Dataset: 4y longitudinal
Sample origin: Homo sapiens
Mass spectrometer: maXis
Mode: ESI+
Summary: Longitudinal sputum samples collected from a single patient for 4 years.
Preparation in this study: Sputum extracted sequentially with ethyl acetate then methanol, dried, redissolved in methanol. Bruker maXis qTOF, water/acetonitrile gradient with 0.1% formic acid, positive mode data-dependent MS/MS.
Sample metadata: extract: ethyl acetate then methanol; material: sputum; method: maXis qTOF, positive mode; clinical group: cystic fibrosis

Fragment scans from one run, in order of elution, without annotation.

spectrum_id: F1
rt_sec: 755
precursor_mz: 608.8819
mz: [135.0038,158.9677,176.1513,197.9794,200.9546,222.1190,226.0156,226.9559,235.0930,237.1082,243.9448,265.9519,265.9753,266.9762,268.9457,268.9699,282.3205,295.1467,296.1528,302.0176,315.2364,320.9689,336.9344,345.1251,353.3706,370.1805,397.2395,398.8993,441.2087,493.5461,509.5464,538.5929,565.6248,602.8384,605.4310,607.3816]
y: [259,135,137,150,1000,93,119,277,119,137,91,117,168,158,124,132,142,106,98,127,176,132,295,98,91,104,114,174,98,135,98,142,96,93,98,210]

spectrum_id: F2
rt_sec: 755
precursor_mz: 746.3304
mz: [184.0814,200.2076,200.9941,201.9630,226.9507,238.1298,242.9232,261.0801,336.9276,361.2800,362.9287,375.9310,390.2653,404.9142,405.8055,406.9569,430.9231,472.9002,473.9222,474.9632,475.9409,516.8909,540.8929,542.9386,566.8798,605.5508,608.8813,613.3851,634.8983,675.5684,709.3727,719.8827,743.4229,744.5218,744.6877,744.8276]
y: [408,259,303,211,360,180,206,175,553,175,202,254,228,1000,167,272,219,364,281,246,175,246,241,298,232,847,193,167,206,175,197,167,254,180,167,342]

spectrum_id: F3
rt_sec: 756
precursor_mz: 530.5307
mz: [135.0100,141.1665,158.9633,200.9574,216.9293,217.0554,226.9621,265.9617,272.0066,293.1738,311.1508,312.8839,359.2234,361.2140,362.9371,394.9382,405.2283,452.9660,488.4799,489.4956,527.4827,528.5482,530.5294]
y: [264,166,166,140,173,121,36,134,94,169,130,124,179,101,94,189,153,98,257,94,62,163,1000]

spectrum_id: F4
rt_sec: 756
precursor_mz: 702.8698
mz: [140.1445,158.9668,159.0413,184.0702,192.0721,224.9010,225.9558,226.0006,226.9535,227.9583,228.9583,237.1818,257.1142,294.9440,295.9507,299.0195,310.9157,326.9078,336.9202,359.8763,362.9301,363.9258,363.9506,365.1014,366.4070,389.2281,404.9159,408.0255,430.9135,445.3696,498.9060,514.0713,560.4396,569.3132,578.5245,699.9872]
y: [27,54,35,26,36,21,16,26,1000,46,30,30,16,126,22,27,27,26,32,36,172,33,25,41,24,19,27,29,106,23,24,20,18,31,21,26]

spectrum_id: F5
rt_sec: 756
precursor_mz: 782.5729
mz: [146.9844,147.0796,158.9636,184.0759,200.9489,205.1175,226.9522,226.9950,239.2398,242.9511,265.9600,295.0715,362.9485,375.9387,389.3157,415.2289,439.2044,447.9185,467.2673,508.5720,534.8582,539.4708,551.3226,577.5303,578.5259,586.9897,599.5069,602.8384,624.8289,643.9821,723.4984,723.8556,724.4971,725.5054,727.5012,782.5743]
y: [263,126,143,461,155,138,116,148,133,177,214,153,180,130,128,148,138,123,121,121,209,133,123,209,116,165,404,116,167,140,724,121,204,140,121,1000]

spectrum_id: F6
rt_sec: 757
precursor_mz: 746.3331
mz: [135.0022,158.9677,172.9775,183.0898,183.1182,184.0768,200.9558,201.9545,218.1916,226.9516,265.2481,268.9448,270.9768,282.3171,336.9347,339.3008,340.3684,362.9347,404.9209,405.9297,406.9529,407.0693,407.1295,475.1336,506.9575,540.8909,566.9034,605.5552,606.5663,607.5582,613.2570,707.4941,709.4045,742.5983,743.4934,744.6138]
y: [262,394,201,168,180,647,1000,184,180,717,197,168,385,172,521,180,184,262,217,188,193,193,209,246,172,418,205,512,271,250,205,176,287,234,184,283]

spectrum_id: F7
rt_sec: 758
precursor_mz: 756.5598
mz: [125.9400,146.9831,158.9680,164.0093,184.0762,201.9715,226.9537,236.0980,253.1121,265.9649,281.9378,298.9197,352.9105,401.9339,415.2127,430.9156,434.8982,434.9397,441.2422,456.8542,461.0581,498.8837,538.9116,551.5076,573.4749,574.4787,575.5079,598.8431,603.5667,608.8785,613.6069,687.5063,698.4931,702.8282,752.6709,756.5576]
y: [299,1000,672,294,294,271,655,396,260,396,271,345,299,277,254,282,282,277,294,260,322,328,401,294,401,305,282,271,271,305,260,260,587,260,367,446]

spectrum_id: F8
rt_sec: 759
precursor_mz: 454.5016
mz: [142.1567,158.9660,178.1007,181.9566,184.9433,191.0721,198.2217,199.2260,212.2328,212.9669,215.0632,226.2528,227.2567,230.2524,240.2659,254.2872,257.2099,258.2806,268.3200,282.3138,287.0181,303.1393,319.0500,348.2786,352.3911,371.1652,413.2631,436.4929,437.4962,438.4874,452.4240,454.5037]
y: [137,99,135,128,102,109,40,71,102,92,47,151,73,109,149,399,97,260,87,125,104,73,125,192,130,80,85,76,161,113,132,1000]

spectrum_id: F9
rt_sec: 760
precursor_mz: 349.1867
mz: [164.1414,179.0661,195.1042,230.0547,230.1544,285.0323,311.1578,333.1227,347.2024]
y: [1000,933,916,700,600,433,483,450,550]

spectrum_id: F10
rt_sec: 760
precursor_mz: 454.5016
mz: [158.9635,159.9738,162.9426,173.1110,198.2216,215.0924,221.0880,226.2567,226.9471,227.0940,227.2560,228.7435,230.9310,247.9586,254.2871,255.2892,258.2798,260.2768,282.3138,283.3212,286.3071,287.3250,301.1432,386.1793,413.2684,416.3693,435.2012,435.2884,436.4974,454.5050]
y: [71,122,45,98,109,69,120,96,83,69,86,77,103,66,169,124,116,111,56,86,103,94,71,101,107,53,75,73,159,1000]

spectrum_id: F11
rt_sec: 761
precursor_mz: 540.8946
mz: [129.9875,135.0019,135.0276,141.1405,158.9735,160.9646,178.0981,197.9738,199.8614,200.9530,226.2490,226.9489,251.0582,254.2914,263.0873,265.9617,268.2939,268.9528,270.9835,276.9458,282.3171,320.2313,330.3424,336.9221,338.3702,421.8533,436.4934,455.3751,464.5175,465.2556,465.5260,472.8286,499.3106,499.3995,538.6206,539.3661]
y: [536,404,304,112,192,236,148,372,160,1000,152,404,164,196,188,168,172,176,104,256,204,168,104,164,156,180,116,160,180,120,144,248,228,176,224,248]

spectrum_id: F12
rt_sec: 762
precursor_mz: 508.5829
mz: [90.9771,140.9585,146.9807,158.9685,162.9452,187.0604,200.9518,226.9471,235.1265,240.1919,243.0162,254.2890,265.9649,270.3188,285.3045,290.1895,302.8898,312.3315,321.1651,332.8975,366.9062,371.1652,385.8900,391.2882,465.3157,466.5013,468.7521,490.5441,500.6501,504.2903,505.8558,506.6887,508.5859]
y: [40,32,19,36,47,37,32,29,29,32,42,39,36,27,32,19,29,36,35,33,29,32,31,31,32,40,24,41,25,21,21,24,1000]

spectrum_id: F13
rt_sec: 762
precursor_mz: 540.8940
mz: [90.9790,129.9878,135.0037,158.9654,161.0176,162.0496,197.9808,198.9593,200.9540,209.0785,226.9604,265.9626,269.9459,270.9727,282.3038,282.3305,304.9994,318.0909,325.9442,335.1782,336.9367,348.8991,351.1891,353.9619,381.1195,387.1968,398.8675,439.5090,483.2718,497.2758,508.2713,539.2120,539.3552]
y: [195,68,395,228,109,162,109,63,1000,71,177,154,71,116,139,162,116,15,119,96,139,101,111,109,111,101,162,154,38,109,94,106,25]

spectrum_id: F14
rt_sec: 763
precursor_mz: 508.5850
mz: [129.9855,135.1063,140.9632,193.0856,197.9836,200.9546,226.9591,244.9779,255.3048,256.2628,256.2977,256.9004,270.3123,272.2693,276.9425,320.2313,330.8889,354.0967,368.9179,371.1638,395.9989,403.3116,416.8973,423.8545,425.0272,451.2733,462.1528,465.1912,487.4151,488.1887,493.5593,501.2202,501.6792,504.4736,506.3707,508.5854]
y: [103,55,43,60,51,59,100,58,41,59,53,46,59,39,60,62,48,53,52,91,28,38,38,53,36,39,55,53,28,62,75,33,41,27,51,1000]

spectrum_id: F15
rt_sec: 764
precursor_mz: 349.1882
mz: [164.1388,205.0463,214.2147,230.0668,232.0695,291.1939,324.6663,332.1608,347.1616,347.2628,349.1862]
y: [270,415,243,395,211,303,257,263,230,368,1000]

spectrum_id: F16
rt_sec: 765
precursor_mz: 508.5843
mz: [98.9167,129.9870,135.0091,152.9884,153.1953,158.9610,162.9452,200.9574,217.0788,226.2561,226.9489,230.9340,254.2871,255.0949,256.2960,283.3212,284.2935,295.2083,308.9081,323.1476,328.2514,369.1970,370.1843,371.1614,372.1743,373.2001,376.9002,464.5283,490.5309,492.7638,504.6077,506.3373,508.5858]
y: [22,158,69,67,36,62,90,71,73,78,102,59,71,53,123,56,59,53,55,59,32,62,52,102,57,78,52,71,41,14,39,60,1000]

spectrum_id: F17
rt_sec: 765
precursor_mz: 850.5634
mz: [156.0064,158.9635,184.0761,200.9541,226.9535,249.1572,271.1244,294.9348,310.9016,362.9272,362.9598,394.8907,420.8851,430.9250,431.9261,434.9148,439.0585,441.1084,498.9171,502.8889,522.8717,540.9325,547.1575,566.8992,582.8837,596.9890,601.5198,604.1536,626.8802,674.4189,702.8704,782.5768,782.6999,783.5760,784.6178,790.5983]
y: [129,119,158,146,428,114,173,124,114,178,112,112,117,258,148,136,117,129,131,178,126,146,134,114,124,131,136,170,131,126,114,1000,109,192,146,141]

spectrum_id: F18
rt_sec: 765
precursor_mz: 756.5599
mz: [146.9838,158.9632,184.0726,216.9234,226.9534,227.9436,230.9370,270.9742,293.1295,294.9416,323.1476,333.9514,337.0609,337.2879,339.2898,349.9594,351.9541,362.9496,369.2047,371.1690,392.9553,414.2643,419.9424,472.9048,490.8395,522.3621,573.4875,690.7192,697.4789,698.4960,699.5134,712.3956,753.4136,753.5583,754.2496,756.5560]
y: [881,435,622,316,1000,350,299,305,299,774,277,282,305,328,322,390,345,316,305,277,271,277,299,548,277,333,616,350,435,367,362,616,305,424,305,554]

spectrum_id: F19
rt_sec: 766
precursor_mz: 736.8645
mz: [129.9923,158.9656,184.0725,185.0759,200.9602,216.9264,226.9554,242.9170,265.9634,294.9384,336.9184,362.2928,362.9243,381.2970,406.9529,423.2156,424.0922,430.9234,433.9359,441.9406,446.9250,462.8765,463.8949,464.9069,514.9697,521.1574,524.8623,530.8634,566.8954,568.8906,593.5608,602.5404,605.1617,610.8856,733.8546,734.5735]
y: [335,503,763,399,289,260,786,249,231,237,237,405,566,295,289,277,243,1000,237,347,220,237,306,312,301,231,254,347,919,318,295,301,231,335,260,717]

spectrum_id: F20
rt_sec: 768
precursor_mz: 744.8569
mz: [120.9649,135.0068,145.0256,158.9605,184.0724,200.9531,201.9503,226.9530,227.9588,229.1169,235.1296,265.9684,266.9753,268.0006,270.9791,309.9969,336.9274,338.9636,339.0992,362.9257,363.9355,373.9348,382.3043,404.9184,409.1600,430.9208,432.0847,446.9082,448.0491,469.9352,473.9111,605.5529,606.5397,709.3878,724.5036,742.8261]
y: [132,141,119,168,297,579,127,1000,122,122,151,211,170,151,224,132,554,127,143,260,173,192,138,211,170,127,124,130,119,181,124,481,273,170,143,132]

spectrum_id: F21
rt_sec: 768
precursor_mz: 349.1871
mz: [129.9878,197.1388,206.2135,266.1045,347.2098,347.2570,349.1873]
y: [244,88,312,254,132,322,1000]

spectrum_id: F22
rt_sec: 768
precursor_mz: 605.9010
mz: [90.9790,128.9506,129.9864,158.9636,193.1216,197.9737,200.9550,201.1408,226.9522,230.9280,249.1572,255.1490,264.9241,265.9654,266.9753,277.1379,284.2955,301.2157,308.0308,334.0023,336.9325,342.2030,347.2580,353.0975,353.9058,366.8947,369.1970,427.0482,430.9106,488.8441,504.9833,506.5857,571.8613,602.5746,603.4396,604.3982]
y: [132,93,148,220,115,107,1000,121,324,135,146,124,143,431,165,124,137,143,104,154,129,151,118,132,126,110,165,99,113,135,170,121,102,126,192,203]

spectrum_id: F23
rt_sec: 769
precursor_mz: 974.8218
mz: [96.9394,132.9658,226.9527,262.2584,264.2734,354.8874,362.9312,378.8965,383.1698,404.9159,430.9177,430.9726,431.9291,449.9257,498.9093,500.9182,502.9549,566.8931,567.8847,570.8956,608.9079,614.6575,623.2877,630.6318,634.8799,636.8807,644.6136,669.1935,673.8970,702.8628,718.9058,771.5706,840.4936,853.7932,954.6868,955.7418]
y: [172,216,901,201,179,223,623,179,194,183,1000,183,194,187,879,205,190,539,220,179,300,201,209,352,652,308,183,176,176,502,194,238,194,198,179,308]

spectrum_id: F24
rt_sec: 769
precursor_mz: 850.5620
mz: [145.9258,158.9635,184.0761,185.0814,200.9518,222.9770,226.9536,243.9448,294.9490,309.9899,311.7795,330.8853,346.9576,420.8769,430.9151,434.9023,446.8993,447.8890,511.9392,514.8748,534.8720,535.8713,547.9305,570.8718,630.7979,648.4291,670.9090,723.4986,724.5074,756.5879,782.5596,783.5820,784.5961,787.5905,800.4214,848.7009]
y: [304,448,271,260,293,304,1000,254,359,387,287,276,287,276,315,437,271,271,315,321,293,254,282,321,282,260,260,298,348,354,912,890,442,304,287,298]

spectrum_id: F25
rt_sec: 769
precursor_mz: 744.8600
mz: [158.9650,184.0647,200.9530,226.9529,227.9526,265.9752,266.9720,270.9835,294.9467,336.9289,338.9636,362.9319,365.9461,401.9407,404.9183,430.9190,469.9273,470.9333,472.9066,474.9453,482.3228,515.8959,516.9407,537.9183,540.8875,563.8417,566.9318,606.5467,606.5988,610.9133,625.3265,643.8407,676.8782,681.4923,703.8574,709.3871]
y: [235,250,291,1000,235,265,240,449,337,867,250,771,286,449,913,367,495,301,975,832,235,240,377,235,424,291,342,347,291,255,418,291,240,255,255,939]

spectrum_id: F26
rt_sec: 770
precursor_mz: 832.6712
mz: [158.9688,163.0748,200.9574,226.9539,243.9386,260.9836,264.1278,265.9617,270.9868,288.9297,294.9416,336.9302,338.9562,354.8964,361.2707,362.9332,420.8875,420.9036,430.9232,437.1881,445.2058,456.5097,466.8668,489.8655,490.8748,515.9140,561.1135,608.8737,615.4768,636.5392,769.4713,777.8134,792.3843,829.5840,830.5587,832.6589]
y: [246,159,188,683,197,155,165,178,172,181,197,197,155,201,265,382,278,168,243,168,207,146,146,149,233,146,223,146,191,168,162,155,181,178,155,1000]

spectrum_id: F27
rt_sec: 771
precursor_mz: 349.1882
mz: [106.9495,129.9900,153.0549,167.0302,230.0638,305.1628,317.2112,327.0302,331.1605,347.1541,349.1845]
y: [171,257,208,332,150,267,267,32,241,166,1000]

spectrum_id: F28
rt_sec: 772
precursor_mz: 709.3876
mz: [135.0068,150.1317,158.9642,184.0674,200.9489,226.9521,227.9616,228.9543,230.9249,230.9824,232.0938,253.1026,265.1347,265.9714,270.9778,301.2192,310.9121,318.2258,336.9285,346.1685,352.9181,361.2896,368.3257,369.2276,371.1805,420.2361,437.1885,441.0374,442.8448,465.2298,469.9244,470.8615,607.4306,643.5292,644.5063,709.3955]
y: [282,185,476,206,210,1000,194,238,181,181,254,194,258,218,302,173,246,238,327,282,190,177,173,210,246,234,185,258,173,226,214,214,294,468,246,464]

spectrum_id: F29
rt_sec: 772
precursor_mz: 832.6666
mz: [120.0429,135.0068,158.9673,197.9724,226.9520,227.9556,242.9263,265.9649,294.9472,301.1397,321.1829,336.9274,352.8975,354.9007,401.9458,411.0300,421.1587,421.9079,422.8690,425.1831,440.9454,537.9234,605.9355,630.9179,656.2520,693.4733,693.6275,702.8757,711.3591,741.8826,788.5850,789.5186,829.4120,829.5969,830.2662,832.6733]
y: [109,170,218,132,408,137,124,256,152,116,116,185,124,304,132,137,119,149,124,106,165,132,114,114,149,101,134,119,101,101,99,99,109,149,119,1000]

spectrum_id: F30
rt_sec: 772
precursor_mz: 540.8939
mz: [123.0510,129.9870,132.9520,133.9337,135.0034,158.9626,159.1994,200.9538,201.9545,202.9910,226.9505,227.9526,229.1862,230.9431,263.1358,265.9617,268.9365,268.9659,270.9868,271.0785,282.3105,335.8562,366.9138,448.3018,453.2329,484.2654,499.2839,538.5975,539.2767,539.3386]
y: [120,98,92,65,205,194,33,1000,114,96,260,39,48,197,100,116,65,81,59,100,236,129,116,37,118,85,127,116,85,98]
